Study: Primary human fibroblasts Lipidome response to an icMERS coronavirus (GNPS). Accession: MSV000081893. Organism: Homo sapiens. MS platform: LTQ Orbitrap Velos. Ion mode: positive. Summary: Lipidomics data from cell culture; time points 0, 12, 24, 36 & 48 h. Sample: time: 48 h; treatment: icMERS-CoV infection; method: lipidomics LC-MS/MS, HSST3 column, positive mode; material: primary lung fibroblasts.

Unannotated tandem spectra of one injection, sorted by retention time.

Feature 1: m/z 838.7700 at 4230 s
strong (>30%): 565.626 564.630 553.648 552.630 539.621 538.620 551.622
medium (5-30%): 579.625 567.622 566.642 578.653 821.926 563.661 550.639 537.623 593.677 821.068 592.656 779.769 536.621 523.559 577.648

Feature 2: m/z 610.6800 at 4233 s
strong (>30%): 591.970
medium (5-30%): 353.656
weak (<5%): 592.954

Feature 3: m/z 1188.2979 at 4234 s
strong (>30%): 608.669 580.637
medium (5-30%): 296.330 590.650 352.386 1094.833 1169.435 699.965 572.653 796.236 1107.501 537.205 597.831
weak (<5%): 557.487 732.126 394.666

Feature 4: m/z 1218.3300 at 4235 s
strong (>30%): 609.672 610.676 608.669
weak (<5%): 591.663 296.331 352.393 297.333 353.397 592.668

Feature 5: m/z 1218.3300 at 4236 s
strong (>30%): 609.766 608.863 610.703
weak (<5%): 611.544 591.821

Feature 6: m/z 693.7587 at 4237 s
strong (>30%): 676.869 325.173
medium (5-30%): 675.816 326.252 300.332
weak (<5%): 674.770 370.442 647.946 338.389 633.492 153.160 608.858 171.111 635.731 155.136 329.280 637.648 181.230 635.035 170.194 657.664 658.865

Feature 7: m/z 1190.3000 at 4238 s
strong (>30%): 609.672 581.641 610.676 580.638 582.645 608.669
weak (<5%): 296.330 297.334 352.393 353.396 563.631 591.662 324.361 562.630 590.661 564.642

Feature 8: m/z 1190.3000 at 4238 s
strong (>30%): 609.825 581.774 610.782 580.797 608.845 582.736
weak (<5%): 583.374 611.816

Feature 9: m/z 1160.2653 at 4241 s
strong (>30%): 608.669 552.606
medium (5-30%): 296.330 580.638 352.392 590.658 534.595
weak (<5%): 324.363 300.325 282.313 268.298 356.388 562.630

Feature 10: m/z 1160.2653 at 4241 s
strong (>30%): 608.785 552.711
medium (5-30%): 580.747
weak (<5%): 609.597 553.426 534.684

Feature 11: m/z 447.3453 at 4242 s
strong (>30%): 289.136 141.062 307.168
medium (5-30%): 85.090 99.072 430.997 148.968
weak (<5%): 429.417 167.002

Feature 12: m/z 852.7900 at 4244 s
strong (>30%): 579.606 578.651 552.615 553.583
medium (5-30%): 551.623 577.627 835.870 550.619 580.617 581.594 607.660
weak (<5%): 606.676 549.568 554.222 834.946 524.600 525.510

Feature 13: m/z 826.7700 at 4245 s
strong (>30%): 553.581 552.658
medium (5-30%): 551.704 581.639 524.610 525.588 580.648
weak (<5%): 523.619 554.227 579.644 809.035

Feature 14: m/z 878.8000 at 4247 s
strong (>30%): 578.665 579.633 605.682 577.685 604.689 861.973
medium (5-30%): 603.687 607.709 580.382 606.646 576.680
weak (<5%): 861.190 550.665 551.651 633.794 632.745 549.598 575.653

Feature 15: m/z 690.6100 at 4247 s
strong (>30%): 184.073 690.612 284.292 123.117 608.680 109.102 311.891 467.776 620.608 247.844 260.206

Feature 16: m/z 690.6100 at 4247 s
strong (>30%): 370.366 371.387 672.831 673.744 369.415
medium (5-30%): 671.842 632.801 655.735 632.177 661.274
weak (<5%): 658.880 549.675 368.434 654.771 662.000 646.891 657.998 378.408 645.849 630.812 618.830 606.801

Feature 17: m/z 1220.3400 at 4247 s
strong (>30%): 610.676 611.679 609.672
medium (5-30%): 608.669 612.682
weak (<5%): 353.397 592.665 296.330 593.671 297.334 354.400 352.392

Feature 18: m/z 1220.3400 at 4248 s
strong (>30%): 610.827 609.857 611.797
medium (5-30%): 612.786 608.872

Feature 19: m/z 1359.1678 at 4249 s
strong (>30%): 1341.499 751.902 749.902 753.899 752.822 782.886 655.677 756.784 1227.307 1342.426 658.969 643.251 754.760
medium (5-30%): 724.851 627.883 1299.481 1092.128 614.693 1156.499 1090.088 377.683 1091.073

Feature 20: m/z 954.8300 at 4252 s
strong (>30%): 937.980 937.076
medium (5-30%): 606.676 653.684 607.668 652.689 654.670 655.702 605.717 681.717 651.628 919.978 936.303
weak (<5%): 680.695 626.638 578.652 313.247 604.749 579.641 627.654 632.728 314.321

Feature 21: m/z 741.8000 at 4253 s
strong (>30%): 610.676 609.672
medium (5-30%): 132.138
weak (<5%): 608.670 133.141 139.038 713.673 592.666 123.117 167.069 109.101 353.396 175.111 297.333

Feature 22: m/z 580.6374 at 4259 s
strong (>30%): 562.773 563.775
medium (5-30%): 296.361 268.338

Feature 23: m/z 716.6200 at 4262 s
strong (>30%): 370.412 371.400 369.402 699.712
medium (5-30%): 698.822 697.964 575.581 392.441
weak (<5%): 658.776 503.504 686.866 655.990 656.834 519.611 631.864 670.812 688.990 602.823 675.086 618.873 632.641 460.461

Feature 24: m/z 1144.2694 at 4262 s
strong (>30%): 1126.224 892.779 891.624
medium (5-30%): 584.532 608.688 582.677 1127.155 1084.228 874.928 798.576 639.382 998.319 1003.755 1001.186 851.819 863.981 606.804 599.545 630.550 1082.359 860.975 1112.232

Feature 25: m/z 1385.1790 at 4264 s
strong (>30%): 1368.352 778.777 781.873 783.103 809.843 777.751 1326.383 783.819 779.858
medium (5-30%): 762.245 1377.232 1350.678 1354.632 684.020 1140.464 762.929 804.039 1170.414 737.752 785.887 735.686 1270.418

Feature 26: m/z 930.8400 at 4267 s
strong (>30%): 913.957 631.653
medium (5-30%): 630.684 629.674 913.093 628.659 606.697 607.686 895.962 605.674 603.661 657.708 633.706 604.667 632.687 627.704 656.690 602.671 578.651
weak (<5%): 601.650 579.708 912.258

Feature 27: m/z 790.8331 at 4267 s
strong (>30%): 184.073
medium (5-30%): 185.076 125.000
weak (<5%): 186.077 716.798 123.116 284.294 95.085 109.101 97.101 111.117 351.231 296.331 104.107 771.849 772.844

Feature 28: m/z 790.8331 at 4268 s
strong (>30%): 755.883 605.686
medium (5-30%): 773.895 772.916 737.910 184.023
weak (<5%): 716.923 771.945 756.634 649.534 731.950 697.819 491.674 732.928 185.015 759.014 519.781

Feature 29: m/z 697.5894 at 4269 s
strong (>30%): 580.745 489.460
medium (5-30%): 679.717 503.494 409.375 369.349 435.396 475.448 463.446 543.558 571.550 421.385 449.457 367.371 477.460 583.613 395.376 627.589 585.555 491.500 529.536 531.533

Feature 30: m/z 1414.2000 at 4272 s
strong (>30%): 1396.605 809.659 806.885 1354.424 1395.752 807.904 853.815 811.899 711.861 837.897 779.848 825.854 787.834 810.782
medium (5-30%): 781.761 1186.624 804.849 764.967 1357.570 1251.345 1356.694 840.019
